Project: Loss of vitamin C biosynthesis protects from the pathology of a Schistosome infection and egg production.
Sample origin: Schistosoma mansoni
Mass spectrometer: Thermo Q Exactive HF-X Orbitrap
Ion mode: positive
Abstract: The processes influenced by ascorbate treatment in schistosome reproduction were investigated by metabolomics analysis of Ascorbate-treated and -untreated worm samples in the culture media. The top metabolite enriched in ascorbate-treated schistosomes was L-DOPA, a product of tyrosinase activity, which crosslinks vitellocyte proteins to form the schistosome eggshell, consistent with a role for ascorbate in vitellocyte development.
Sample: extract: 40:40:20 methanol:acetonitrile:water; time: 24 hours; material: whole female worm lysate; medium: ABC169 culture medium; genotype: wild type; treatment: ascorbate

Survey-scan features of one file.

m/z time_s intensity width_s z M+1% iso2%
288.289 125 2.7e6 41 - - -
124.087 126 4.0e6 5 - - -
118.086 132 2.8e8 9 1 3 -
74.096 137 2.3e6 14 - - -
156.042 139 1.9e7 5 - - -
140.068 139 1.9e7 5 - - -
127.123 139 6.4e6 5 1 4 -
257.147 139 5.3e6 5 - - -
132.102 139 3.9e6 8 - - -
144.982 140 2.0e7 8 - - -
123.055 144 2.9e7 15 - - -
144.982 145 2.2e7 14 - - -
124.087 148 1.7e7 5 1 4 -
243.206 157 7.8e6 16 1 9 -
118.086 160 2.0e8 11 - - -
144.982 160 4.2e7 10 1 1 42
83.060 161 2.2e6 7 - - -
282.279 164 4.8e7 7 1 11 -
300.289 164 2.8e7 8 1 9 -
272.185 164 1.4e7 12 1 10 -
124.087 164 1.1e7 7 1 3 -
701.557 164 4.5e6 10 1 41 -
242.284 164 3.5e6 12 1 15 -
120.080 164 2.8e6 8 1 9 -
230.247 164 2.7e6 7 1 12 -
280.263 165 1.2e7 7 1 14 -
298.273 165 8.3e6 7 1 17 -
208.154 165 7.2e6 6 1 7 -
131.118 166 3.8e7 6 1 3 -
86.096 166 1.8e7 6 1 3 -
550.386 166 1.6e7 6 1 25 -
544.338 166 1.1e7 6 1 25 -
395.398 166 1.0e7 8 1 23 -
548.369 166 6.1e6 6 1 26 -
552.401 166 3.7e6 6 1 37 -
1019.702 166 3.4e6 3 - - -
572.370 166 3.3e6 7 1 44 -
568.338 166 2.8e6 7 1 22 -
578.417 166 2.7e6 7 1 33 -
436.354 166 2.5e6 6 1 25 -
184.073 166 2.4e6 7 - - -
496.339 167 2.5e8 5 1 22 2
123.055 167 2.4e8 6 1 4 -
524.370 167 1.8e8 6 1 23 3
522.354 167 4.5e7 5 1 22 -
202.180 167 2.4e7 9 1 8 -
482.359 167 9.2e6 5 1 20 6
520.338 167 8.5e6 5 1 27 -
83.060 167 6.4e6 8 1 4 -
326.377 167 5.6e6 5 1 19 -
510.354 167 5.5e6 5 1 25 -
508.374 167 5.5e6 6 1 28 -
480.344 167 5.4e6 6 1 23 -
279.169 167 4.1e6 5 1 16 -
510.391 167 4.0e6 5 1 22 -
494.323 167 3.3e6 5 1 30 -
546.353 167 3.2e6 6 1 35 -
245.185 167 2.9e6 5 - - -
468.307 167 2.8e6 3 - - -
570.354 167 2.8e6 6 1 33 -
343.294 167 2.6e6 5 - - -
518.320 167 2.3e6 5 1 28 -
991.671 167 2.3e6 5 - - -
345.274 167 2.2e6 6 - - -
438.296 168 1.2e7 5 - - -
482.323 168 1.1e7 5 1 21 4
466.328 168 6.0e6 5 1 28 -
508.338 168 3.0e6 5 1 37 -
464.312 168 3.0e6 5 - - -
328.138 168 2.6e6 7 1 18 -
147.076 168 2.5e6 5 - - -
118.086 170 4.0e8 8 - - -
166.086 170 5.3e6 7 1 15 -
235.119 176 3.3e7 12 - - -
118.086 177 5.3e8 10 - - -
140.068 181 1.9e7 5 - - -
212.095 181 1.3e7 38 - - -
156.042 181 1.0e7 5 1 3 4
132.102 181 8.2e6 5 - - -
104.107 181 7.4e6 5 - - -
83.060 181 5.9e6 7 - - -
127.123 181 5.8e6 5 - - -
118.110 181 3.4e6 7 1 6 -
79.990 181 3.1e6 5 - - -
74.096 181 2.8e6 17 - - -
105.042 181 2.6e6 5 - - -
118.086 183 5.9e8 9 - - -
118.086 190 4.3e8 5 1 7 -
156.042 190 6.2e6 3 - - -
104.107 190 4.0e6 5 - - -
118.086 192 4.9e8 8 - - -
118.086 198 5.4e8 15 1 5 -
186.221 198 4.0e6 11 - - -
332.330 199 6.7e6 23 1 17 -
272.294 199 3.0e6 17 1 14 -
119.089 200 1.6e7 10 - - -
118.110 202 2.8e6 13 - - -
583.322 203 7.6e6 13 1 22 6
341.304 203 4.7e6 13 1 23 -
601.332 203 3.6e6 13 1 29 7
235.165 205 3.5e7 16 1 5 -
83.060 205 5.9e6 26 1 5 -
132.101 205 3.7e6 7 - - -
284.330 206 7.8e6 11 1 16 -
244.263 206 6.6e6 9 1 12 -
304.299 206 5.9e6 11 - - -
178.122 206 3.1e6 25 1 9 -
118.086 208 3.4e8 5 - - -
140.068 209 8.1e6 13 - - -
118.086 210 3.4e8 5 - - -
156.042 210 4.2e6 8 - - -
118.086 216 4.0e8 11 1 5 -
83.060 217 6.6e6 16 - - -
140.068 218 1.3e7 16 - - -
118.088 218 4.5e6 13 - - -
83.060 226 6.2e6 9 - - -
202.180 227 8.3e7 15 1 9 -
118.086 229 4.8e8 6 - - -
83.060 234 6.7e6 16 - - -
118.062 234 3.0e6 7 - - -
86.096 234 2.2e6 17 - - -
150.112 237 2.5e7 5 1 2 -
118.086 238 5.0e8 11 - - -
118.110 240 2.6e6 5 - - -
118.063 244 2.7e6 7 - - -
206.117 245 7.2e6 10 1 7 -
118.110 245 3.0e6 13 - - -
139.050 247 5.9e6 36 - - -
118.109 247 2.4e6 3 - - -
118.086 249 5.3e8 6 - - -
268.103 249 7.5e6 16 1 7 -
136.061 249 3.4e6 19 - - -
118.086 255 7.6e8 7 - - -
83.060 255 1.1e7 9 - - -
121.039 255 8.1e6 36 - - -
134.117 255 6.2e6 5 - - -
118.086 260 6.9e8 15 - - -
114.066 260 5.4e6 20 - - -
118.063 265 3.0e6 5 - - -
118.086 268 4.4e8 10 1 7 -
140.068 268 3.0e7 17 - - -
119.089 269 3.2e7 5 - - -
257.147 269 1.9e7 10 1 5 -
156.042 269 1.7e7 21 - - -
118.110 271 2.9e6 5 - - -
118.086 277 5.4e8 6 - - -
118.086 279 8.0e8 6 - - -
83.060 281 6.2e6 3 - - -
140.068 283 4.1e7 10 - - -
176.139 283 7.9e6 5 - - -
137.045 283 4.0e6 20 - - -
74.096 283 4.0e6 5 - - -
118.086 284 3.9e8 6 1 0 -
118.063 286 2.7e6 8 - - -
118.086 289 6.3e8 5 - - -
118.062 292 8.4e6 7 - - -
118.109 292 3.8e6 6 - - -
212.094 292 2.3e6 16 - - -
257.147 295 4.1e7 13 1 7 -
176.139 295 9.7e6 5 - - -
273.120 295 7.8e6 11 1 6 -
118.091 295 3.7e6 6 - - -
294.212 295 2.3e6 7 - - -
118.086 297 1.4e9 10 - - -
132.102 297 1.5e7 6 - - -
118.086 301 2.4e9 6 1 6 2
166.086 301 1.0e8 10 1 3 -
140.068 301 8.9e7 9 - - -
86.096 301 7.6e6 6 - - -
235.170 301 6.5e6 6 - - -
119.083 301 4.1e6 14 - - -
235.169 301 3.3e6 6 - - -
103.054 303 4.7e6 9 - - -
235.159 304 2.4e6 14 1 13 -
118.086 306 2.4e9 5 1 0 -
119.083 306 4.8e6 11 - - -
118.086 307 1.4e9 6 1 10 -
118.086 309 2.6e9 5 1 5 -
132.102 310 8.4e7 8 - - -
119.089 312 1.5e8 6 - - -
118.062 312 1.8e7 6 - - -
86.096 314 3.6e7 5 - - -
118.110 314 2.3e7 5 - - -
118.093 314 9.7e6 5 - - -
118.078 314 7.7e6 6 - - -
118.076 314 7.1e6 5 - - -
133.105 314 3.5e6 28 - - -
118.062 315 1.0e7 5 - - -
118.086 318 4.1e9 8 1 0 -
119.089 318 2.3e8 7 - - -
132.102 318 1.5e8 6 - - -
140.068 318 1.1e8 8 1 2 -
257.146 318 9.4e7 8 1 4 -
156.042 318 7.5e7 8 1 2 2
86.096 318 4.2e7 6 - - -
273.120 318 1.6e7 8 1 7 4
491.303 318 3.9e6 7 1 21 -
294.212 318 3.2e6 12 - - -
119.084 320 2.3e6 6 - - -
118.086 321 4.3e9 6 1 3 -
140.068 321 6.7e7 10 - - -
83.060 321 9.7e6 5 - - -
235.158 321 2.7e6 6 - - -
132.102 323 1.2e8 14 - - -
118.086 324 4.9e9 7 1 5 -
119.083 324 9.3e6 10 - - -
117.749 324 3.4e6 14 - - -
235.165 325 4.9e8 15 1 7 -
352.243 325 9.9e6 10 - - -
150.058 327 9.5e6 6 - - -
118.086 328 3.8e9 9 1 3 -
235.158 328 2.9e6 10 - - -
118.086 329 2.2e9 5 1 5 -
119.089 330 1.6e8 8 - - -
239.105 330 7.6e7 3 - - -
86.096 330 3.3e7 14 1 4 -
118.086 332 2.3e9 5 1 5 -
150.058 333 2.7e7 6 - - -
133.031 333 3.1e6 18 - - -
353.116 334 2.9e6 10 1 21 -
181.028 335 3.2e6 14 - - -
165.050 335 3.1e6 16 - - -
118.086 338 8.6e8 6 - - -
150.058 338 3.0e7 5 1 3 -
177.134 338 1.6e7 5 1 3 -
83.060 338 1.4e7 3 - - -
86.096 338 9.3e6 6 - - -
176.139 338 6.6e6 5 - - -
261.088 340 6.5e7 9 - - -
277.061 340 3.6e7 8 1 5 -
118.086 341 4.7e8 10 - - -
239.037 341 7.9e6 6 1 9 -
298.154 342 1.3e8 10 1 5 2
499.185 342 1.2e7 11 1 20 6
297.158 342 9.2e6 8 1 15 72
737.283 342 5.5e6 10 1 22 14
515.158 342 3.4e6 10 1 13 23
240.103 342 3.1e6 8 - - -
356.184 342 2.7e6 10 - - -
131.117 342 2.2e6 12 - - -
239.106 343 1.8e9 8 1 8 4
477.204 343 1.7e8 7 1 12 5
715.301 343 5.6e6 7 1 33 12
239.173 345 6.0e6 6 1 11 -
240.105 345 5.3e6 11 - - -
116.070 346 1.5e7 5 - - -
139.050 347 1.1e7 6 1 3 -
188.070 349 5.2e6 17 1 9 -
118.086 350 3.9e8 7 1 0 -
205.097 350 4.9e6 16 - - -
116.071 351 1.9e8 5 1 7 1
112.050 351 4.9e6 9 - - -
72.081 352 8.6e6 17 1 3 -
70.065 352 7.5e6 5 - - -
119.089 353 1.9e7 11 - - -
152.056 353 1.4e7 7 1 2 -
271.143 353 3.4e6 12 1 8 -
354.168 354 8.6e6 14 - - -
70.065 355 3.4e7 5 - - -
116.093 355 3.3e6 7 - - -
118.086 357 3.0e8 12 - - -
212.095 357 5.9e7 12 1 4 1
116.071 358 8.2e8 5 - - -
116.071 361 1.3e9 6 - - -
116.076 363 4.4e6 7 - - -
70.065 364 8.8e7 5 - - -
116.068 364 9.3e6 5 3 17 -
116.079 364 3.6e6 8 3 11 -
116.047 366 1.1e7 10 - - -
116.094 366 7.4e6 6 - - -
70.065 367 8.1e7 3 - - -
116.060 367 2.5e6 11 - - -
70.065 368 9.6e7 7 - - -
157.097 368 2.6e6 22 - - -
116.071 369 2.0e9 6 1 6 -
70.065 370 9.5e7 5 - - -
72.081 370 8.2e6 20 - - -
116.071 371 2.2e9 5 1 5 -
70.065 372 1.1e8 5 1 4 -
72.081 372 2.7e6 16 - - -
117.069 372 2.4e6 10 - - -
70.065 374 1.2e8 5 1 4 -
116.094 374 1.2e7 12 - - -
116.067 374 6.0e6 5 - - -
116.075 375 5.7e6 11 - - -
117.074 376 1.4e8 8 1 1 -
70.065 376 1.3e8 3 1 4 -
116.071 377 2.5e9 6 1 5 -
70.065 378 1.1e8 6 1 1 -
116.071 379 2.5e9 12 1 5 -
70.065 379 1.2e8 9 1 1 -
130.159 379 4.0e7 7 1 4 -
118.086 380 1.2e8 9 - - -
116.071 381 1.5e9 7 1 8 -
134.117 381 2.3e6 17 - - -
354.168 383 1.3e7 12 1 13 4
146.117 384 1.1e8 3 1 14 -
239.106 385 2.2e8 15 1 5 2
298.154 385 6.0e7 14 1 4 -
87.044 385 2.0e7 3 1 2 -
118.122 385 1.3e7 5 - - -
146.117 386 2.6e8 5 1 6 -
178.122 386 2.5e6 7 - - -
116.071 387 3.2e8 6 - - -
277.061 387 1.8e7 10 1 4 4
261.087 387 1.1e7 16 1 6 -
100.112 387 3.5e6 3 1 9 -
499.185 387 2.5e6 11 1 22 -
118.123 388 3.6e8 5 1 6 -
100.112 389 1.1e7 3 1 3 -
297.158 389 2.9e6 13 - - -
118.123 391 2.3e8 5 1 9 -
158.154 392 2.2e7 7 1 5 -
182.081 392 7.0e6 9 - - -
113.107 392 4.3e6 8 1 5 -
118.086 393 9.5e7 9 - - -
178.134 396 1.2e7 7 1 4 -
74.096 396 7.1e6 3 1 5 -
165.051 397 1.3e7 13 - - -
162.112 399 4.0e7 10 1 5 -
74.096 399 1.6e7 6 1 2 -
181.028 399 1.3e7 11 1 1 -
118.086 400 6.3e7 6 - - -
182.081 400 3.5e7 7 1 4 -
104.107 401 1.5e7 3 - - -
123.044 401 2.9e6 9 1 4 -
136.076 402 7.6e6 9 1 3 -
165.054 402 3.7e6 9 1 5 -
116.071 403 8.8e7 6 1 0 -
104.107 403 4.0e7 5 - - -
139.050 403 1.2e7 6 1 2 -
104.107 407 1.4e8 3 - - -
122.081 409 6.2e6 23 - - -
104.107 411 1.5e8 5 1 5 -
104.087 413 2.5e6 7 - - -
104.107 419 4.8e8 13 1 5 -
104.105 421 3.7e6 9 - - -
104.087 421 3.5e6 8 1 6 -
166.053 424 2.2e6 8 - - -
104.107 426 5.8e8 6 1 0 -
105.110 426 3.0e7 11 1 2 -
105.110 428 2.5e7 5 1 2 -
104.107 429 5.3e8 3 1 0 -
116.071 429 5.3e7 10 - - -
104.107 432 5.3e8 6 1 5 -
90.055 433 9.2e7 5 - - -
90.055 434 1.3e8 6 - - -
104.107 435 4.3e8 5 - - -
132.065 435 1.6e7 14 1 3 -
104.107 437 3.8e8 5 - - -
90.055 437 2.4e8 6 - - -
132.077 437 6.8e7 9 - - -
116.071 438 4.4e7 16 - - -
120.065 438 4.2e7 8 - - -
258.101 438 4.8e6 7 1 18 -
336.086 440 4.6e6 20 - - -
90.055 441 3.4e8 3 - - -
537.193 442 2.1e7 10 1 13 3
515.211 442 1.8e7 8 1 15 3
553.166 442 6.2e6 9 1 13 -
221.018 442 2.5e6 14 - - -
125.000 442 2.3e6 9 - - -
258.110 443 1.1e9 11 1 9 1
280.092 443 6.9e7 20 1 5 -
120.065 443 6.2e7 7 1 2 -
102.055 443 5.6e6 12 - - -
74.060 443 3.8e6 9 - - -
90.071 443 3.5e6 9 - - -
362.083 443 3.0e6 11 - - -
526.195 443 2.5e6 10 2 53 -
296.065 444 4.0e7 20 1 6 5
184.073 444 8.2e6 10 1 5 -
125.000 444 2.4e6 12 - - -
90.055 446 5.5e8 7 1 3 -
90.055 447 5.0e8 3 - - -
130.050 449 3.6e7 3 - - -
212.095 449 1.4e7 11 - - -
84.044 449 1.0e7 3 - - -
90.055 450 3.3e8 5 - - -
118.086 450 2.7e7 8 - - -
148.079 451 2.7e6 5 - - -
104.107 452 1.1e8 5 1 0 -
116.071 452 3.9e7 6 - - -
146.092 452 1.4e7 8 - - -
133.080 452 8.4e6 5 - - -
84.044 453 3.3e7 6 - - -
147.076 454 2.3e8 5 - - -
130.050 454 1.8e8 9 - - -
90.055 454 1.3e8 11 - - -
185.032 454 2.8e6 14 - - -
118.086 455 2.7e7 7 1 4 -
106.086 455 7.1e6 11 1 3 -
132.077 457 5.7e8 14 1 4 -
84.044 457 6.0e7 5 1 3 -
118.086 458 6.2e7 5 1 2 -
171.076 458 3.8e6 8 - - -
114.066 458 3.1e6 12 - - -
104.107 459 7.4e7 6 - - -
131.053 459 7.2e6 11 1 3 -
169.058 459 4.2e6 15 - - -
